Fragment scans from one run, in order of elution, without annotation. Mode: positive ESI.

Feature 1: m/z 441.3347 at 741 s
- 158.9653;248
- 162.9994;259
- 221.1716;243
- 226.9514;227
- 252.8754;238
- 285.1172;221
- 301.2411;221
- 301.9046;292
- 316.1505;227
- 325.3875;227
- 438.2304;999
- 438.7929;238
- 439.2356;599
- 439.3349;254

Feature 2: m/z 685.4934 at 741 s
- 158.9660;74
- 172.0645;105
- 177.1356;76
- 226.9503;200
- 304.9686;98
- 331.1593;85
- 363.9386;79
- 410.8591;91
- 436.9650;100
- 475.9695;76
- 557.3068;76
- 605.8995;78
- 622.9773;79
- 683.4291;999

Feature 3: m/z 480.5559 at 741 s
- 123.0814;368
- 175.0028;418
- 175.9544;326
- 215.0885;383
- 246.1119;305
- 256.2635;999
- 257.2627;602
- 278.9615;305
- 326.3358;340
- 340.3471;333
- 368.7678;312
- 441.2943;666
- 448.2592;319
- 478.5410;453

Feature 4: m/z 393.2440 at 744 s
- 120.9913;428
- 139.9833;369
- 158.9601;688
- 189.0490;361
- 189.0846;378
- 226.9487;999
- 243.1094;512
- 253.0469;369
- 256.9488;394
- 257.0838;394
- 326.9479;361
- 334.2197;394
- 342.2116;403
- 391.1954;462

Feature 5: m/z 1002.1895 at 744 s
- 158.9655;43
- 173.0922;43
- 226.9486;101
- 294.9418;83
- 362.9238;142
- 430.9129;64
- 455.2723;52
- 466.5412;52
- 494.5649;999
- 495.5680;381
- 496.5655;61
- 521.9523;55
- 607.2806;54
- 623.8979;43

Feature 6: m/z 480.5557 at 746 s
- 129.9888;482
- 226.9588;732
- 229.2379;706
- 240.9495;431
- 254.2774;439
- 256.0096;465
- 256.2640;999
- 257.2673;517
- 271.2803;422
- 275.2472;413
- 374.9398;422
- 392.3287;465
- 442.2979;629
- 477.1582;431

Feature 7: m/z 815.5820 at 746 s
- 135.0046;310
- 226.9513;999
- 227.2029;344
- 243.9331;344
- 270.9773;351
- 311.2151;351
- 354.8873;331
- 362.9262;351
- 430.9200;427
- 495.5660;310
- 508.9223;310
- 513.2849;344
- 665.3618;310
- 751.5444;358

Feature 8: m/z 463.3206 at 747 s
- 107.9693;193
- 209.0392;193
- 226.9495;999
- 242.2480;193
- 242.2887;217
- 287.1108;198
- 326.9088;188
- 329.2443;193
- 393.2021;679
- 394.2181;264
- 409.1846;207
- 419.1176;188
- 460.3181;207
- 461.2958;363

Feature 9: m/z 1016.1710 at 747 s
- 226.9496;370
- 265.9594;149
- 300.1864;76
- 325.0694;79
- 404.9199;83
- 405.9228;63
- 503.5016;66
- 504.4861;88
- 508.5446;999
- 509.5492;589
- 510.5499;168
- 511.5496;102
- 744.8701;68
- 746.8862;64

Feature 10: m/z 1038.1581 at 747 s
- 226.9508;407
- 227.9559;193
- 237.0087;113
- 284.0542;117
- 362.9228;403
- 430.9149;418
- 431.9200;113
- 494.5940;193
- 498.9052;137
- 530.5246;999
- 531.5256;481
- 536.5785;117
- 702.8640;119
- 906.8408;128

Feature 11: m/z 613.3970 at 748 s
- 106.9480;400
- 108.0795;999
- 109.0801;358
- 137.1184;344
- 161.0698;344
- 255.2290;393
- 282.3181;351
- 325.0829;324
- 386.9499;344
- 474.9360;338
- 537.5270;344
- 576.3749;338
- 610.3890;358
- 611.3255;351

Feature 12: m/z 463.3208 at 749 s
- 93.8923;552
- 158.9665;893
- 189.0871;740
- 218.9345;611
- 226.9507;940
- 227.9493;576
- 242.2839;999
- 256.9602;623
- 257.1048;729
- 338.1632;576
- 419.3204;694
- 460.9361;564
- 461.2437;611
- 461.3933;764

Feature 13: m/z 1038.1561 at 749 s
- 158.9633;160
- 226.9512;503
- 362.9255;426
- 430.9126;404
- 498.9019;109
- 530.5254;999
- 531.5330;483
- 532.5336;239
- 566.8798;131
- 770.8477;143
- 838.8437;120
- 906.8129;163
- 907.8308;137
- 1035.6588;150

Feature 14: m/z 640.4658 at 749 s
- 129.9883;300
- 136.1113;666
- 226.9489;999
- 265.9591;233
- 284.2749;243
- 309.1216;357
- 466.2528;228
- 469.9239;309
- 479.2751;247
- 515.9728;238
- 570.3199;452
- 574.9474;238
- 637.3260;252
- 637.4062;333

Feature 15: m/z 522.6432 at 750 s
- 184.8862;422
- 249.9241;286
- 252.8816;338
- 270.3127;389
- 271.3195;366
- 320.8615;431
- 330.8449;380
- 388.8585;516
- 455.1914;314
- 455.3076;558
- 480.5140;999
- 481.5149;610
- 485.7940;380
- 520.5708;572

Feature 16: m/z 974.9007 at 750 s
- 158.9666;98
- 226.9509;379
- 362.9276;254
- 430.9148;257
- 465.5144;90
- 466.5316;999
- 467.5353;462
- 494.5656;496
- 495.5666;291
- 498.9001;90
- 566.8851;145
- 702.8619;172
- 770.8500;93
- 838.8399;159

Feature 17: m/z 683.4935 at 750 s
- 129.9861;333
- 158.9621;370
- 173.0761;370
- 226.9521;977
- 267.0030;333
- 327.9019;370
- 341.0162;370
- 345.0146;370
- 410.8922;378
- 494.5502;355
- 523.2985;326
- 613.3294;999
- 681.4212;489
- 681.5100;326

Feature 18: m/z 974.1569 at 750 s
- 158.9638;110
- 226.9516;573
- 294.9374;190
- 362.9250;240
- 430.9129;154
- 466.5320;999
- 467.5338;182
- 494.5630;483
- 495.5699;198
- 498.8958;133
- 508.5454;126
- 566.8841;171
- 702.8724;219
- 770.8453;226

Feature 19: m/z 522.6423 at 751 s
- 137.1074;30
- 184.9038;45
- 226.9792;34
- 244.1217;26
- 252.8936;36
- 315.0728;25
- 430.9376;26
- 441.3458;27
- 480.5529;137
- 481.5509;53
- 502.4806;24
- 504.3647;24
- 520.6302;68
- 522.6425;999

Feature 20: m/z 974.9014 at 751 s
- 158.9763;237
- 226.9679;661
- 362.9614;459
- 430.9516;999
- 498.9452;500
- 566.9426;336
- 702.9193;490
- 703.9253;255
- 770.9265;235
- 809.9385;189
- 838.9166;298
- 839.9185;179
- 906.8918;232
- 974.9033;245

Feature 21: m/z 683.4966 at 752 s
- 158.9754;166
- 216.9506;85
- 226.9698;88
- 265.9832;85
- 281.0785;70
- 308.9219;97
- 336.2459;74
- 362.9626;82
- 363.9548;69
- 613.4045;73
- 614.3853;82
- 681.3937;96
- 681.4752;98
- 683.4960;999

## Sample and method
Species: Cyanobacteria
Acquired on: maXis
Study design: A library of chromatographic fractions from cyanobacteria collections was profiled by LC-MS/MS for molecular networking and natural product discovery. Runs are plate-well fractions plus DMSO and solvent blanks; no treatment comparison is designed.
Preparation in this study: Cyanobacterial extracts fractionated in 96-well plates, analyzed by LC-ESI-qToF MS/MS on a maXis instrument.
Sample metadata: method: LC-ESI-qToF MS/MS, maXis
Dataset: Cyanobacteria
Repository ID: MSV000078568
